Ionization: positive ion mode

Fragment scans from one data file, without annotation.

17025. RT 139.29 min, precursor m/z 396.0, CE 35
277.9/0.462;279.0/0.087;320.9/0.114;321.8/0.646;323.9/0.108;331.9/0.083;335.0/0.174;336.1/0.124;337.4/0.146;338.8/0.415;340.0/0.677;351.3/0.190;352.0/0.363;352.8/0.302;354.0/0.761;355.0/0.152;367.4/0.155;369.4/0.277;370.6/0.224;371.9/0.170;372.8/0.203;377.5/0.487;383.7/0.120;385.9/0.144;386.8/0.208;389.5/0.107;390.3/0.095;395.7/1.000

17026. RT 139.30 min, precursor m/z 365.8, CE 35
245.1/0.338;246.7/0.166;253.1/0.306;275.8/0.280;276.9/0.162;291.9/0.228;292.9/0.187;293.9/0.413;294.9/0.216;304.0/0.194;304.9/0.231;307.1/0.192;316.0/0.162;321.0/0.817;321.9/0.939;323.0/0.544;323.9/0.259;337.0/0.157;339.9/0.389;340.7/0.173;341.9/0.432;347.1/1.000;348.1/0.265;356.2/0.191;357.6/0.237;360.6/0.450;362.8/0.239;365.7/0.937

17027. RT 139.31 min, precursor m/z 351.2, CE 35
230.9/0.095;263.0/0.140;274.9/0.262;277.0/0.226;279.1/0.172;280.0/0.081;286.5/0.080;289.0/0.090;290.8/0.102;292.9/0.149;294.8/0.234;306.9/0.573;307.9/0.568;308.7/0.165;309.8/0.324;310.8/0.142;315.5/0.095;322.8/0.341;324.5/0.549;325.8/0.395;326.9/0.114;327.8/1.000;332.9/0.411;339.0/0.185;341.0/0.133;341.9/0.098;345.8/0.139;348.0/0.110

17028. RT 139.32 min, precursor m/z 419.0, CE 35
148.9/0.122;274.0/0.189;274.9/0.298;328.9/0.169;330.0/0.178;334.8/0.145;345.0/0.467;346.0/0.303;347.1/0.177;351.9/0.137;359.0/0.274;360.0/0.203;364.0/0.146;374.8/0.644;375.8/0.376;377.0/0.302;377.9/0.473;392.1/0.194;393.1/0.220;393.8/0.125;395.1/0.225;395.8/0.370;400.6/1.000;401.9/0.206;404.2/0.171;409.9/0.297;416.7/0.127;418.8/0.836

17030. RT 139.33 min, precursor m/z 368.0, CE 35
148.9/0.203;176.9/0.122;279.8/0.215;293.9/0.160;295.9/0.228;296.8/0.193;297.8/0.177;308.7/0.250;311.9/0.308;323.2/0.190;323.9/0.723;325.0/0.249;326.0/0.373;326.7/0.271;339.9/0.175;341.3/0.161;342.1/0.217;343.7/0.319;344.7/0.364;345.7/0.178;349.2/0.382;350.1/0.342;355.8/0.151;357.8/0.161;359.3/0.188;361.0/0.161;362.8/0.335;367.8/1.000

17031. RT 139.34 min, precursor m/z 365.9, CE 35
244.9/0.178;275.7/0.309;277.9/0.180;289.0/0.220;293.0/0.207;293.9/0.172;295.1/0.187;305.6/0.180;306.3/0.160;309.3/0.322;321.0/0.240;321.9/1.000;322.9/0.214;324.1/0.285;325.1/0.243;339.7/0.555;341.0/0.378;342.0/0.169;342.9/0.227;347.2/0.488;348.0/0.555;352.3/0.214;354.7/0.158;356.8/0.184;360.9/0.191;362.3/0.243;363.5/0.206;365.9/0.626

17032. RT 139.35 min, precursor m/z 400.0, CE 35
128.9/0.260;254.9/0.950;273.2/0.374;286.8/0.229;322.2/0.212;326.1/0.172;328.0/0.174;339.1/0.349;340.1/0.270;342.2/0.180;343.0/0.291;343.9/0.253;354.9/0.283;355.9/0.719;357.0/0.515;358.0/0.390;358.9/0.516;372.0/0.348;373.0/0.238;373.9/0.386;374.6/0.262;376.7/0.645;380.9/0.217;381.9/1.000;382.8/0.208;385.0/0.444;397.1/0.175;400.2/0.577

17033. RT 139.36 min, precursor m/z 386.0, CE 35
270.0/0.081;297.8/0.080;312.0/0.122;312.9/0.075;313.9/0.121;315.0/0.074;316.1/0.084;325.5/0.111;326.2/0.105;327.1/0.088;329.1/0.096;331.2/0.103;341.2/0.156;342.1/0.196;343.0/0.159;344.7/0.266;347.0/0.087;357.9/0.093;359.3/0.106;360.0/0.115;360.8/0.133;361.9/0.081;362.8/0.205;367.2/0.275;368.0/0.255;376.6/0.184;378.8/0.084;385.9/1.000

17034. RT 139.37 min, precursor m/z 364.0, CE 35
246.8/0.175;278.9/0.164;289.1/0.120;290.1/0.152;291.9/0.214;301.3/0.167;303.6/0.144;305.5/0.148;307.2/0.117;307.8/0.173;319.0/1.000;319.8/0.979;320.9/0.220;321.8/0.191;322.8/0.304;336.7/0.205;337.8/0.447;338.9/0.156;339.9/0.187;340.8/0.229;345.0/0.274;346.0/0.195;354.6/0.131;355.8/0.116;358.7/0.163;359.8/0.123;361.3/0.133;363.9/0.826

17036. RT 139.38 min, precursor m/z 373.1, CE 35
146.9/0.361;258.9/0.325;260.0/0.521;300.3/0.312;301.1/0.303;302.0/0.206;303.1/0.223;310.9/0.284;313.1/0.410;327.6/0.305;329.0/0.537;329.9/0.388;330.9/0.266;331.7/0.423;344.6/0.226;345.8/0.426;346.7/0.478;347.8/0.504;349.8/0.574;354.7/1.000;355.5/0.474;356.4/0.324;357.2/0.256;362.2/0.303;362.9/0.465;363.7/0.315;365.7/0.212;371.0/0.235

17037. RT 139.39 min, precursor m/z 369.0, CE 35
279.0/0.153;281.0/0.084;294.9/0.087;298.2/0.125;308.0/0.083;311.1/0.060;311.9/0.065;312.9/0.119;324.7/0.309;325.7/0.169;327.0/0.313;328.0/0.141;341.0/0.133;341.9/0.073;342.9/0.300;344.0/0.090;345.0/0.163;345.8/0.281;350.1/0.106;351.1/0.395;353.7/0.092;356.7/0.141;358.7/0.068;359.6/0.135;362.8/0.126;363.7/0.123;366.7/0.061;368.8/1.000

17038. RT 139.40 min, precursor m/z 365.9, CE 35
245.2/0.187;275.9/0.158;291.1/0.164;292.8/0.154;294.0/0.223;305.2/0.192;307.2/0.207;308.0/0.152;311.7/0.181;320.5/0.292;321.8/0.877;322.8/0.422;324.0/0.296;324.9/0.347;325.9/0.243;337.3/0.167;339.7/0.558;340.7/0.398;342.9/0.292;347.1/0.527;348.0/0.456;353.7/0.189;355.9/0.268;356.6/0.179;357.7/0.190;360.0/0.164;363.6/0.163;365.9/1.000

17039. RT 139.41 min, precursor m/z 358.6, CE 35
239.8/0.241;265.9/0.195;268.1/0.195;274.0/0.231;281.9/0.252;283.9/0.364;285.9/0.193;287.0/0.320;288.0/0.728;289.1/0.171;298.9/0.196;300.0/0.431;300.9/0.210;313.8/0.805;314.8/0.327;315.8/0.242;316.9/0.700;329.9/0.281;330.8/0.188;331.9/0.324;332.9/0.216;334.7/1.000;335.8/0.264;340.0/0.812;340.9/0.316;348.5/0.235;352.4/0.356;358.7/0.389

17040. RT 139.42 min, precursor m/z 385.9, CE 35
298.9/0.136;313.0/0.156;314.0/0.149;314.9/0.124;316.1/0.129;325.4/0.140;328.1/0.165;329.0/0.168;329.7/0.209;330.6/0.133;335.7/0.121;341.0/0.223;342.0/0.526;343.0/0.174;343.9/0.299;345.0/0.136;359.6/0.230;361.0/0.134;361.7/0.198;362.7/0.182;367.0/0.315;368.0/0.487;374.2/0.114;376.4/0.221;380.8/0.114;383.1/0.112;384.1/0.114;385.9/1.000

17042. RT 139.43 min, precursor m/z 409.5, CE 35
319.0/1.000;319.9/0.129;321.1/0.081;333.0/0.087;334.8/0.152;336.0/0.134;336.8/0.259;337.8/0.113;346.8/0.067;348.9/0.096;350.1/0.134;351.1/0.074;353.1/0.086;355.9/0.069;364.9/0.338;365.8/0.289;366.9/0.160;367.8/0.199;370.9/0.066;380.7/0.089;381.7/0.067;382.7/0.133;383.7/0.236;385.8/0.335;390.9/0.512;397.6/0.082;406.6/0.063;409.8/0.219

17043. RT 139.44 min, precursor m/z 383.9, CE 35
236.9/0.108;291.7/0.117;293.3/0.131;296.0/0.136;308.9/0.109;310.1/0.091;311.8/0.150;313.0/0.107;322.6/0.098;323.7/0.302;327.2/0.163;330.5/0.095;339.3/0.224;340.0/0.307;340.8/0.151;341.9/0.256;342.7/0.255;354.2/0.101;355.9/0.122;358.0/0.228;360.0/0.203;360.8/0.128;363.7/0.114;365.2/0.167;366.1/0.405;368.8/0.098;374.8/0.204;383.6/1.000

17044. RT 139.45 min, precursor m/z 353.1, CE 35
262.9/0.240;275.0/0.191;278.7/0.139;281.1/0.221;282.1/0.661;283.3/0.389;289.3/0.133;293.0/0.153;308.1/0.301;309.0/0.511;310.0/0.371;310.9/0.193;311.9/0.278;313.6/0.182;324.9/0.249;325.8/0.188;326.9/0.363;327.9/0.298;328.8/0.147;329.8/1.000;334.9/0.880;338.1/0.132;340.9/0.160;342.8/0.220;344.7/0.136;346.0/0.150;347.6/0.193;349.9/0.135

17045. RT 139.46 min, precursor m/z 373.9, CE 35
244.9/0.051;260.3/0.056;285.1/0.068;299.2/0.058;300.1/0.061;300.9/0.069;302.9/0.075;313.2/0.071;314.0/0.087;318.2/0.068;329.4/0.178;330.5/0.139;331.4/0.069;332.2/0.053;333.0/0.055;342.0/0.057;345.7/0.090;346.9/0.071;347.9/0.094;350.2/0.100;351.0/0.156;355.8/0.250;357.1/1.000;363.9/0.063;367.0/0.059;370.4/0.087;371.6/0.053;373.9/0.270

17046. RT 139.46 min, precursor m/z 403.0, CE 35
318.8/0.310;328.8/0.236;329.7/0.217;330.7/0.338;331.9/0.144;333.0/0.138;335.7/0.149;340.7/0.159;342.0/0.207;343.1/0.227;344.0/0.255;345.9/0.235;346.9/0.187;358.0/0.272;359.0/0.753;360.0/0.398;362.0/0.524;376.8/0.315;377.8/0.189;378.9/0.204;379.8/0.735;384.9/0.714;385.7/0.139;389.6/0.165;393.7/0.158;394.6/0.161;397.8/0.152;402.8/1.000

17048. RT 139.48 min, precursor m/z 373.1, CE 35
129.0/0.191;245.0/0.166;258.9/0.365;260.0/0.471;285.1/0.177;298.8/0.173;303.8/0.173;308.1/0.158;308.9/0.216;312.8/0.163;313.5/0.166;314.9/0.185;328.9/1.000;329.9/0.388;330.9/0.305;331.9/0.360;334.9/0.161;345.0/0.252;346.8/0.466;347.8/0.301;349.2/0.271;349.9/0.457;354.8/0.853;355.9/0.214;357.1/0.605;362.8/0.454;363.9/0.230;371.1/0.168

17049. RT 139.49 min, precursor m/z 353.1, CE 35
278.8/0.212;280.9/0.206;282.1/1.000;283.1/0.217;284.7/0.085;292.7/0.133;293.9/0.094;295.0/0.101;300.7/0.085;307.8/0.159;308.9/0.715;309.9/0.182;310.9/0.220;311.9/0.351;324.8/0.281;326.8/0.377;327.7/0.278;328.9/0.232;329.9/0.885;334.9/0.522;342.5/0.233;344.0/0.292;345.0/0.100;345.7/0.126;347.6/0.339;349.8/0.151;351.4/0.088;352.9/0.935

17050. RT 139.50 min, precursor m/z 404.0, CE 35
314.0/0.162;322.8/0.167;327.6/0.176;328.8/0.317;329.9/0.277;330.9/0.210;332.0/0.282;334.1/0.153;344.0/0.174;345.9/0.225;358.0/0.153;359.0/0.352;359.9/0.443;361.1/0.423;362.3/0.495;363.1/0.337;377.9/0.334;378.8/0.619;380.0/0.340;380.8/0.401;384.9/0.325;386.0/1.000;391.6/0.170;394.2/0.219;395.0/0.336;396.8/0.172;399.7/0.163;403.8/0.951

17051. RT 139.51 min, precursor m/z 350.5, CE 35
262.0/0.174;262.8/0.131;273.8/0.123;276.0/0.209;277.0/0.248;277.9/0.112;279.1/0.135;280.8/0.122;282.7/0.136;289.9/0.231;291.1/0.152;292.7/0.268;293.8/0.163;305.8/0.700;306.8/0.406;307.8/0.222;308.9/0.524;321.7/0.200;322.7/0.211;323.7/0.307;324.9/0.300;326.8/1.000;327.9/0.160;332.0/0.559;332.9/0.130;341.0/0.120;344.6/0.136;350.9/0.296

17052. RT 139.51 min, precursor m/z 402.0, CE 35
313.0/0.092;326.1/0.126;328.1/0.188;329.0/0.126;329.9/0.197;337.9/0.147;341.4/0.201;342.1/0.103;343.1/0.125;345.2/0.087;357.1/0.125;357.9/0.385;359.8/0.109;360.9/0.431;375.9/0.150;377.0/0.097;377.9/0.138;378.8/0.411;383.3/0.181;384.0/0.411;384.8/0.116;385.5/0.087;386.3/0.083;388.5/0.115;392.7/0.151;396.8/0.110;399.2/0.102;401.7/1.000

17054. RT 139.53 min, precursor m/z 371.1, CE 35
285.6/0.100;297.1/0.120;299.0/0.182;300.9/0.133;301.9/0.165;309.0/0.113;311.3/0.193;312.1/0.106;316.7/0.127;326.7/0.626;328.1/0.340;329.0/0.190;329.9/0.192;335.0/0.102;344.2/0.132;345.0/0.270;346.1/0.214;347.2/0.114;347.8/0.569;352.8/0.569;355.1/0.823;361.1/0.159;362.0/0.207;363.8/0.097;364.9/0.163;365.7/0.138;366.9/0.114;371.0/1.000

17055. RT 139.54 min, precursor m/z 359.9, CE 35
270.0/0.128;271.1/0.302;286.0/0.167;288.3/0.206;289.1/0.242;297.7/0.130;301.3/0.144;303.0/0.130;314.0/0.130;315.0/0.268;315.9/0.617;316.9/0.375;318.0/0.257;318.8/0.213;324.6/0.156;332.0/0.174;333.0/0.170;333.9/0.372;334.8/0.257;336.0/0.350;336.9/0.227;341.2/0.400;341.9/0.307;347.8/0.177;349.7/0.134;350.9/0.133;355.1/0.179;359.6/1.000

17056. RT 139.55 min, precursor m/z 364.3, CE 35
273.9/0.143;275.9/0.116;289.8/0.112;290.9/0.167;291.9/0.213;293.1/0.107;293.9/0.131;296.8/0.093;301.9/0.093;304.9/0.084;306.0/0.289;306.8/0.089;307.9/0.080;318.7/0.175;319.8/1.000;320.9/0.286;322.8/0.164;336.1/0.156;337.2/0.220;337.9/0.156;338.8/0.169;339.8/0.094;340.7/0.280;345.9/0.451;346.8/0.119;353.3/0.099;354.8/0.089;357.6/0.090

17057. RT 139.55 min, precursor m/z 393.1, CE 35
148.9/0.737;149.9/0.303;260.8/0.200;279.0/0.209;279.9/0.628;302.8/0.675;304.8/0.364;306.0/0.440;318.8/0.519;319.8/0.380;320.7/0.617;331.1/0.218;333.2/0.214;334.9/0.231;336.9/0.633;348.9/1.000;349.8/0.513;351.8/0.559;364.4/0.216;365.1/0.471;366.6/0.782;367.9/0.558;369.8/0.487;372.0/0.218;374.2/0.201;374.9/0.966;383.5/0.501;384.8/0.188

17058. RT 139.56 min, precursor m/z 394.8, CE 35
307.0/0.176;318.8/0.250;319.9/0.399;320.9/0.210;322.8/0.269;330.2/0.192;330.9/0.174;334.1/0.170;335.0/0.173;336.6/0.320;337.8/0.404;349.8/0.481;351.0/0.605;351.9/0.627;353.0/0.493;356.1/0.237;365.8/0.211;366.9/0.266;368.0/0.184;368.8/0.490;369.7/0.168;370.7/0.344;376.0/0.657;377.0/0.464;385.1/0.234;389.1/0.174;391.2/0.165;394.6/1.000

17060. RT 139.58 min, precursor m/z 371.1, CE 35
280.9/0.058;296.3/0.094;297.8/0.073;298.9/0.104;299.8/0.102;301.0/0.104;311.1/0.092;313.6/0.105;314.7/0.077;321.7/0.062;326.2/0.077;326.9/0.233;327.9/0.143;329.0/0.127;330.0/0.155;342.9/0.082;343.9/0.081;344.8/0.210;345.9/0.118;347.7/0.280;350.6/0.081;352.9/0.457;355.0/1.000;360.6/0.090;361.7/0.140;363.6/0.086;364.6/0.069;365.7/0.075
